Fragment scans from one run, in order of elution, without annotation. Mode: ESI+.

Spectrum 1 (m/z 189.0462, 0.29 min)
{165.0346[5] 147.0242[21] 143.0409[4] 137.0402[20] 129.0141[27] 121.0279[6] 120.0309[7] 119.0299[53] 111.0150[19] 103.0170[12] 102.0203[9] 101.0194[100] 100.0357[4] 85.0249[14] 85.0076[5] 83.0093[40]}

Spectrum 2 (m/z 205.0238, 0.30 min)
{163.0020[12] 144.9915[27] 135.0079[5] 116.9964[16] 102.9690[7] 98.9864[75] 84.9597[100] 81.9601[7]}

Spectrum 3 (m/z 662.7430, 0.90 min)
{622.0298[72] 436.1913[35] 293.1233[8] 292.1203[7] 291.1190[100] 274.1092[7] 273.1091[33] 214.0685[15] 205.0896[6] 204.0856[69] 196.0638[6] 186.0746[43] 184.0625[7] 144.0646[18] 138.0547[13] 128.0689[8] 126.0552[30] 85.0276[7]}

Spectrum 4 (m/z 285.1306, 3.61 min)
{285.1304[100] 237.0921[11] 225.0912[11] 151.1151[7] 147.1163[7] 147.0800[7] 145.1003[10] 133.0984[6] 131.0857[7] 130.0652[7] 129.0686[9] 120.0806[10] 110.0690[6] 109.0648[6] 107.0841[10] 105.0694[13] 95.0862[6] 91.0543[6]}

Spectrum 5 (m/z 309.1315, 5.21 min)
{309.1325[100] 251.1212[10] 249.1071[6] 177.0900[7] 169.0177[7] 163.1134[6] 153.1288[7] 153.0904[6] 141.1278[8] 139.1125[7] 133.1039[7] 121.0994[7] 121.0297[15] 117.0698[7] 109.1018[7] 95.0869[9] 91.0545[10] 81.0710[9]}

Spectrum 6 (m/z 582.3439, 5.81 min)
{580.3528[7] 579.3500[11] 481.3251[5] 411.2498[4] 355.2628[7] 337.2538[5] 193.0687[7] 192.0650[66] 190.0493[8] 175.0581[8] 174.0553[53] 162.0555[14] 147.0618[8] 146.0597[100]}

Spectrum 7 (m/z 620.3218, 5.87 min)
{620.3210[68] 618.4399[6] 558.0178[29] 541.0127[10] 540.0081[100] 477.9915[34] 475.9945[20] 455.9885[17] 415.9733[13] 414.2704[7] 413.9766[13] 413.2678[23] 393.9724[21] 351.9630[6] 331.9547[10] 289.9446[6] 231.0468[10] 230.0423[76]}

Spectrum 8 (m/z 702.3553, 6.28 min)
{702.3545[100] 700.4790[4] 700.4073[5] 699.4856[5] 699.3987[5] 684.3470[4] 539.3259[6] 464.1758[6] 335.1329[6] 293.2111[6] 293.1241[5] 281.0960[5] 277.2191[4] 249.1078[4] 223.0900[5] 181.0829[5] 137.0561[4] 123.0432[4]}

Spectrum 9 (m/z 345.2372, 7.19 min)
{345.2361[100] 197.0764[20] 139.0741[12] 123.0422[14] 121.1028[11] 91.0548[10] 81.0693[10]}

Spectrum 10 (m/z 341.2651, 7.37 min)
{341.2650[100] 339.1709[6] 298.2791[5] 253.1030[4] 209.0768[9] 183.0627[7] 139.0754[5] 123.0408[7]}

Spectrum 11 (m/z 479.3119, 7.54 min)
{479.3124[100] 477.3557[4] 477.3143[3] 476.3430[5] 396.2573[4] 395.2558[13] 327.1906[9] 255.1214[3] 237.1085[4] 233.1098[3] 187.1457[3] 187.0319[3] 181.0820[3] 179.0668[3] 165.0899[2] 159.1166[3] 137.0592[5] 123.0395[3]}

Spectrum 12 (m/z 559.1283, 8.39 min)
{559.1267[100] 557.3558[35] 501.4109[9] 354.0717[7] 281.1317[7] 255.1222[8] 253.1413[7] 237.1096[11] 223.0914[8] 197.1152[6] 197.0756[7] 184.8849[7] 181.0852[14] 140.0635[6] 137.0558[11] 123.0396[17] 121.0602[10] 90.9771[11]}

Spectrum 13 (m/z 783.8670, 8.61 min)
{783.8641[100] 781.5204[5] 781.4680[2] 781.0004[2] 780.7563[3] 780.5053[4] 780.2616[2] 744.4792[2] 723.4871[2] 447.2888[2] 389.2534[3] 335.1756[2] 255.1187[3] 237.1069[2] 195.0938[2] 181.0810[2] 137.0565[2] 123.0404[3]}

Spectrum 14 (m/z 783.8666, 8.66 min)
{783.8632[100] 781.7347[2] 781.5804[2] 781.5217[3] 780.7681[4] 780.5020[4] 780.2570[2] 737.4928[2] 496.3209[2] 447.2855[2] 438.2832[2] 277.1388[2] 253.1371[2] 237.1042[2] 197.0750[2] 181.0827[2] 123.0402[3] 111.0798[2]}

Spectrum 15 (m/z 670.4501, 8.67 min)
{670.4489[100] 668.6627[4] 668.4264[5] 667.4230[4] 652.1741[6] 399.2086[5] 367.1688[4] 351.1334[4] 311.1465[4] 253.1006[6] 237.1068[11] 211.0960[5] 197.0775[7] 195.0953[6] 193.0823[10] 181.0806[6] 137.0564[5] 123.0384[7]}

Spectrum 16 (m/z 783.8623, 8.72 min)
{783.8646[100] 781.4996[2] 781.0123[3] 780.7654[1] 780.5095[6] 780.2554[2] 780.0209[2] 723.4777[1] 438.7874[1] 438.2906[1] 403.1977[1] 311.1392[2] 309.1641[1] 295.1490[1] 283.1104[1] 195.0974[2] 193.0800[2] 123.0396[1]}

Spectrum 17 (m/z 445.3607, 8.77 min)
{445.3610[100] 443.3435[10] 443.2146[11] 389.2986[6] 295.1467[4] 255.1199[4] 253.1387[3] 225.0745[3] 223.0905[4] 221.1097[3] 184.8878[3] 183.0609[3] 179.0690[4] 165.0852[3] 137.0580[7] 123.1127[3] 123.0402[10]}

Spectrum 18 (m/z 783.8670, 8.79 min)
{783.8622[100] 782.1695[2] 781.8317[4] 781.4968[5] 781.0122[5] 780.8248[1] 780.7647[3] 780.5075[16] 780.2641[2] 780.0052[9] 779.5198[1] 769.0015[2] 555.3527[1] 467.3060[1] 253.1010[2] 237.1037[2] 200.9493[2] 123.0415[1]}

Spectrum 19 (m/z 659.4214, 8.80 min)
{659.4222[100] 657.7272[5] 657.4557[15] 657.3656[5] 657.0681[5] 656.3415[5] 655.9241[6] 641.4236[10] 641.1754[6] 320.8635[6] 252.8724[9] 237.1060[6] 211.0918[7] 197.0759[10] 195.0938[8] 181.0817[7] 137.0538[5] 123.0399[9]}

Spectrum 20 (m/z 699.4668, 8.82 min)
{699.4675[100] 697.4355[2] 674.7587[2] 674.0906[2] 385.2041[2] 362.8478[2] 351.1717[2] 283.1124[2] 255.1194[2] 251.1212[2] 237.1088[3] 223.0914[3] 209.0777[2] 193.0777[3] 181.0804[2] 179.0678[2] 137.0550[2] 123.0407[4]}

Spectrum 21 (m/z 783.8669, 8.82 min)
{783.8648[100] 782.1598[2] 781.4974[3] 781.2469[1] 781.0031[3] 780.7579[1] 780.5088[7] 780.2572[3] 780.0067[4] 769.5073[2] 427.2266[1] 409.2578[1] 311.1416[1] 310.9244[1] 253.1032[1] 209.0765[2] 197.0749[2] 123.0404[3]}

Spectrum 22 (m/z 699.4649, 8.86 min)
{699.4650[100] 697.4546[3] 688.7058[3] 335.1850[3] 311.1383[5] 309.1306[3] 295.1848[3] 295.1472[5] 271.1113[3] 253.1001[4] 226.9477[5] 209.0784[6] 193.0797[3] 181.0811[5] 163.0735[3] 137.0537[7] 123.0392[10] 121.0611[4]}

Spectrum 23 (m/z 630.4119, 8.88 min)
{630.4055[100] 628.4611[9] 627.4467[19] 331.0967[9] 329.1508[14] 323.1445[8] 311.1425[7] 255.1164[12] 237.1059[7] 221.1119[6] 209.0743[8] 197.0754[11] 195.0967[9] 181.0803[13] 165.0495[7] 137.0547[10] 123.0398[31] 121.0608[8]}

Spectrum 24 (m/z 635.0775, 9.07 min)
{635.0752[100] 633.4586[9] 633.1401[16] 632.4853[5] 632.3988[8] 632.1420[10] 631.8898[7] 594.3835[5] 593.3730[9] 525.3517[5] 294.8598[5] 251.1247[6] 237.1070[7] 226.9500[7] 226.8740[7] 197.0750[7] 137.0546[9] 123.0408[6]}

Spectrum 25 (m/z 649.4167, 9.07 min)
{649.4171[100] 647.5176[8] 647.4654[8] 647.4174[7] 647.3680[6] 646.4539[7] 630.1622[8] 629.9067[6] 329.1508[8] 209.0745[11] 197.0762[14] 183.0575[7] 181.0781[11] 165.0480[7] 163.0741[7] 138.0610[8] 137.0541[11] 123.0402[17]}

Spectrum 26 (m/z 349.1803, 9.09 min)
{349.1783[100] 347.2513[5] 347.1667[4] 293.1263[4] 289.1393[4] 235.1250[6] 221.1144[4] 209.0739[4] 205.0877[4] 179.0646[4] 148.0849[5] 123.1154[4]}

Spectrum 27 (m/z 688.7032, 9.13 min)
{688.7028[100] 687.0837[6] 685.5286[7] 685.4250[7] 685.1056[6] 669.4353[10] 669.0997[18] 668.7688[11] 385.1783[6] 329.1512[8] 255.1141[7] 251.1230[8] 223.0904[6] 211.0878[8] 193.0808[10] 181.0785[12] 137.0550[12] 123.0391[12]}

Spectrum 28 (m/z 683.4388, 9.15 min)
{683.4372[100] 681.3266[4] 668.6685[3] 666.9324[5] 367.1673[3] 323.1452[4] 293.1332[3] 251.1197[4] 237.1049[4] 221.1095[6] 197.0740[3] 195.0954[3] 193.0798[6] 181.0825[6] 177.0850[4] 137.0552[5] 123.0398[7] 121.0596[4]}

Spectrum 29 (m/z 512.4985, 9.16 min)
{512.4968[100] 295.1497[6] 284.2646[26] 283.2590[98] 257.2627[14] 256.2601[98] 255.1166[6] 253.1019[7] 251.1193[7] 209.0757[7] 195.0965[6] 184.8856[5] 181.0809[7] 179.1010[6] 179.0646[7] 142.9368[18] 137.0555[10] 123.0401[11]}

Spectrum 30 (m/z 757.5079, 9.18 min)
{757.5073[100] 755.6805[1] 755.5251[1] 755.4490[1] 754.7374[1] 754.4531[1] 732.4748[2] 255.1167[2] 237.1057[2] 226.9468[1] 216.9171[2] 197.0732[2] 195.0954[2] 184.8874[1] 184.0679[2] 181.0787[1] 179.1054[1] 123.0407[2]}

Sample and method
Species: Mus musculus
Mass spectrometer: maXis
Preparation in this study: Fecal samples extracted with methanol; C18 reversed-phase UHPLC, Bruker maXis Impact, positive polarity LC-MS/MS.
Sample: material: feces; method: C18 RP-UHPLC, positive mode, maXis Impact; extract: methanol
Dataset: SEED Mouse Fecal
Repository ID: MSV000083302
